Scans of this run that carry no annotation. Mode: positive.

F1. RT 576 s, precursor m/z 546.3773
| m/z | abundance |
| ---: | ---: |
| 546.376 | 100 |
| 544.357 | 16 |
| 489.310 | 19 |
| 437.215 | 19 |
| 435.259 | 13 |
| 434.258 | 35 |
| 433.238 | 16 |
| 238.116 | 15 |
| 183.064 | 46 |
| 165.053 | 19 |

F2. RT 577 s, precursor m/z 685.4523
| m/z | abundance |
| ---: | ---: |
| 685.445 | 100 |
| 683.447 | 44 |
| 665.451 | 19 |
| 375.240 | 20 |
| 345.034 | 14 |
| 325.852 | 15 |
| 282.923 | 16 |
| 175.095 | 14 |
| 158.093 | 14 |
| 109.105 | 14 |

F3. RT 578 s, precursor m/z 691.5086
| m/z | abundance |
| ---: | ---: |
| 691.513 | 100 |
| 689.495 | 34 |
| 689.439 | 15 |
| 688.488 | 17 |
| 486.097 | 15 |
| 377.314 | 17 |
| 375.220 | 14 |
| 287.030 | 16 |
| 202.805 | 15 |
| 184.075 | 27 |

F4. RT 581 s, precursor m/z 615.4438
| m/z | abundance |
| ---: | ---: |
| 615.445 | 100 |
| 559.874 | 17 |
| 505.274 | 14 |
| 336.225 | 14 |
| 283.247 | 14 |
| 201.159 | 15 |
| 191.109 | 14 |
| 155.033 | 16 |
| 148.113 | 15 |
| 123.120 | 18 |

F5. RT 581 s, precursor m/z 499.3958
| m/z | abundance |
| ---: | ---: |
| 499.397 | 100 |
| 496.514 | 15 |
| 355.187 | 9 |
| 335.314 | 12 |
| 324.805 | 9 |
| 275.941 | 10 |
| 272.203 | 10 |
| 229.141 | 9 |
| 221.115 | 12 |
| 168.104 | 10 |

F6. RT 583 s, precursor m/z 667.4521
| m/z | abundance |
| ---: | ---: |
| 667.454 | 100 |
| 665.431 | 18 |
| 665.373 | 19 |
| 664.489 | 20 |
| 664.443 | 23 |
| 317.213 | 21 |
| 313.280 | 23 |
| 227.124 | 28 |
| 203.128 | 22 |
| 125.097 | 22 |

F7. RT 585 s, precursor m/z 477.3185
| m/z | abundance |
| ---: | ---: |
| 477.316 | 100 |
| 475.281 | 16 |
| 366.196 | 10 |
| 365.191 | 35 |
| 363.178 | 11 |
| 254.286 | 10 |
| 223.029 | 9 |
| 207.140 | 10 |
| 153.056 | 28 |
| 99.053 | 9 |

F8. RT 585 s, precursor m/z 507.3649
| m/z | abundance |
| ---: | ---: |
| 507.363 | 100 |
| 504.348 | 7 |
| 504.280 | 7 |
| 458.292 | 7 |
| 313.269 | 7 |
| 229.142 | 13 |
| 221.177 | 7 |
| 217.075 | 7 |
| 195.096 | 10 |
| 109.063 | 7 |

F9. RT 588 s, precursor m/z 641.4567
| m/z | abundance |
| ---: | ---: |
| 641.449 | 77 |
| 639.421 | 31 |
| 530.331 | 39 |
| 477.318 | 100 |
| 335.194 | 38 |
| 317.182 | 31 |
| 300.121 | 28 |
| 280.152 | 76 |
| 278.140 | 38 |
| 262.144 | 28 |

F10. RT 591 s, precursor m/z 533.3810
| m/z | abundance |
| ---: | ---: |
| 533.381 | 100 |
| 531.391 | 11 |
| 531.355 | 12 |
| 485.305 | 8 |
| 263.176 | 10 |
| 216.089 | 8 |
| 208.889 | 8 |
| 195.102 | 11 |
| 135.004 | 8 |
| 107.974 | 9 |

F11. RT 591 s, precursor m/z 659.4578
| m/z | abundance |
| ---: | ---: |
| 659.460 | 100 |
| 599.437 | 34 |
| 577.444 | 22 |
| 551.326 | 29 |
| 547.333 | 18 |
| 495.267 | 38 |
| 465.326 | 21 |
| 353.208 | 18 |
| 333.144 | 18 |
| 269.147 | 18 |

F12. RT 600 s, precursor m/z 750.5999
| m/z | abundance |
| ---: | ---: |
| 687.506 | 8 |
| 608.394 | 7 |
| 607.385 | 14 |
| 552.342 | 9 |
| 551.331 | 7 |
| 415.259 | 7 |
| 414.325 | 9 |
| 414.269 | 26 |
| 413.266 | 100 |
| 301.138 | 10 |

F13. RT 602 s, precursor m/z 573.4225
| m/z | abundance |
| ---: | ---: |
| 573.426 | 100 |
| 512.399 | 16 |
| 461.298 | 18 |
| 359.231 | 14 |
| 283.117 | 14 |
| 248.091 | 15 |
| 241.072 | 28 |
| 239.050 | 18 |
| 197.086 | 13 |
| 118.904 | 16 |

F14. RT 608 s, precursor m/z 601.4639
| m/z | abundance |
| ---: | ---: |
| 601.464 | 100 |
| 539.495 | 7 |
| 449.441 | 9 |
| 405.844 | 7 |
| 244.847 | 7 |
| 190.908 | 8 |
| 182.090 | 6 |
| 167.144 | 8 |
| 143.133 | 7 |
| 133.096 | 6 |

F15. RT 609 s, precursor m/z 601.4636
| m/z | abundance |
| ---: | ---: |
| 601.466 | 100 |
| 526.767 | 8 |
| 421.258 | 9 |
| 322.166 | 9 |
| 270.176 | 7 |
| 198.912 | 8 |
| 179.114 | 7 |
| 177.164 | 7 |
| 109.101 | 7 |
| 71.903 | 9 |

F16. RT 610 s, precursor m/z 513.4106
| m/z | abundance |
| ---: | ---: |
| 513.413 | 100 |
| 390.666 | 2 |
| 283.267 | 2 |
| 252.899 | 2 |
| 226.949 | 2 |
| 202.064 | 2 |
| 146.896 | 2 |
| 102.027 | 2 |
| 89.063 | 3 |
| 77.007 | 2 |

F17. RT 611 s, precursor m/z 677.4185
| m/z | abundance |
| ---: | ---: |
| 677.420 | 42 |
| 675.472 | 29 |
| 674.466 | 27 |
| 663.450 | 64 |
| 608.388 | 19 |
| 607.390 | 84 |
| 551.330 | 100 |
| 495.260 | 73 |
| 239.090 | 52 |
| 237.077 | 28 |

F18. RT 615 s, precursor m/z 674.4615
| m/z | abundance |
| ---: | ---: |
| 674.457 | 100 |
| 672.490 | 36 |
| 671.488 | 71 |
| 523.366 | 16 |
| 477.315 | 14 |
| 421.258 | 14 |
| 391.284 | 32 |
| 335.215 | 45 |
| 294.131 | 60 |
| 194.134 | 18 |

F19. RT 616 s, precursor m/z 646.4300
| m/z | abundance |
| ---: | ---: |
| 646.423 | 86 |
| 644.458 | 100 |
| 643.459 | 62 |
| 584.414 | 17 |
| 243.284 | 18 |
| 242.284 | 35 |
| 235.157 | 17 |
| 177.131 | 18 |
| 157.122 | 18 |
| 139.072 | 19 |

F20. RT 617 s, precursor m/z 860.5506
| m/z | abundance |
| ---: | ---: |
| 860.550 | 100 |
| 858.581 | 8 |
| 799.520 | 8 |
| 740.519 | 12 |
| 637.312 | 8 |
| 564.230 | 9 |
| 528.304 | 9 |
| 527.296 | 18 |
| 471.238 | 16 |
| 415.173 | 10 |

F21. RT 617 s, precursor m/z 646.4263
| m/z | abundance |
| ---: | ---: |
| 646.428 | 100 |
| 644.684 | 16 |
| 644.458 | 85 |
| 643.455 | 95 |
| 477.356 | 23 |
| 242.303 | 16 |
| 235.166 | 16 |
| 159.140 | 17 |
| 157.125 | 24 |
| 74.080 | 15 |

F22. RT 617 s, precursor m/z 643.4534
| m/z | abundance |
| ---: | ---: |
| 643.455 | 100 |
| 641.483 | 16 |
| 641.425 | 17 |
| 600.356 | 13 |
| 594.850 | 12 |
| 476.293 | 14 |
| 460.282 | 14 |
| 255.162 | 13 |
| 190.907 | 13 |
| 177.124 | 22 |

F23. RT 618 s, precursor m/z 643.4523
| m/z | abundance |
| ---: | ---: |
| 643.454 | 100 |
| 475.074 | 14 |
| 351.280 | 14 |
| 337.274 | 20 |
| 306.817 | 16 |
| 240.244 | 13 |
| 206.134 | 17 |
| 136.088 | 15 |
| 99.079 | 14 |
| 71.925 | 13 |

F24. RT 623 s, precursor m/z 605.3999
| m/z | abundance |
| ---: | ---: |
| 605.399 | 100 |
| 603.527 | 16 |
| 603.435 | 32 |
| 603.398 | 23 |
| 602.439 | 23 |
| 490.314 | 20 |
| 225.076 | 24 |
| 179.070 | 21 |
| 147.120 | 13 |
| 144.078 | 14 |

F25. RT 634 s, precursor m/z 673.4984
| m/z | abundance |
| ---: | ---: |
| 673.501 | 100 |
| 671.482 | 19 |
| 670.473 | 7 |
| 652.439 | 6 |
| 515.368 | 10 |
| 391.253 | 7 |
| 339.297 | 6 |
| 335.220 | 6 |
| 227.129 | 5 |
| 145.092 | 5 |

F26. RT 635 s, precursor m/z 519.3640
| m/z | abundance |
| ---: | ---: |
| 519.361 | 100 |
| 517.467 | 10 |
| 517.369 | 20 |
| 517.331 | 17 |
| 516.349 | 10 |
| 408.236 | 19 |
| 407.236 | 20 |
| 253.187 | 8 |
| 209.121 | 9 |
| 181.944 | 8 |

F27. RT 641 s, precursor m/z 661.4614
| m/z | abundance |
| ---: | ---: |
| 661.466 | 100 |
| 607.403 | 21 |
| 490.354 | 23 |
| 489.352 | 23 |
| 405.227 | 29 |
| 398.930 | 17 |
| 394.215 | 16 |
| 315.148 | 18 |
| 297.946 | 21 |
| 109.100 | 23 |

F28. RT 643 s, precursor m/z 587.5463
| m/z | abundance |
| ---: | ---: |
| 587.544 | 100 |
| 585.516 | 17 |
| 585.471 | 22 |
| 585.427 | 35 |
| 389.308 | 15 |
| 273.129 | 14 |
| 230.262 | 14 |
| 193.978 | 17 |
| 155.108 | 19 |
| 150.074 | 14 |

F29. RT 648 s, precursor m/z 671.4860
| m/z | abundance |
| ---: | ---: |
| 671.487 | 100 |
| 471.105 | 4 |
| 392.254 | 6 |
| 391.243 | 5 |
| 389.231 | 9 |
| 335.217 | 7 |
| 334.203 | 4 |
| 333.201 | 7 |
| 216.920 | 4 |
| 115.077 | 4 |

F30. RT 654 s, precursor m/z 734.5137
| m/z | abundance |
| ---: | ---: |
| 734.515 | 100 |
| 732.553 | 22 |
| 732.501 | 23 |
| 671.489 | 22 |
| 563.158 | 16 |
| 471.338 | 16 |
| 351.198 | 19 |
| 237.102 | 18 |
| 184.077 | 62 |
| 117.092 | 17 |

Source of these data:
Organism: Mus musculus
Mass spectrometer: maXis
Preparation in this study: Tissue and swab extracts in ethanol-water (9:1) or methanol-water (1:1) with sulfa drug internal standards; reverse phase C18 LC-MS, ESI positive, maXis impact HD QTOF.
Study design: Metabolomes of organs from germ-free and specific pathogen free female mice were profiled to see how the microbiota shapes the chemistry of many body sites. Tissues were extracted with ethanol-water or methanol-water, with blanks and pooled mixes included.
Sample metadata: method: extraction ethanol-water (9:1); C18 positive ESI; sex: female; extract: ethanol-water (9:1); genotype: germ free; health: healthy
Title: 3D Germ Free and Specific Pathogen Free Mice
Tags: mouse
MassIVE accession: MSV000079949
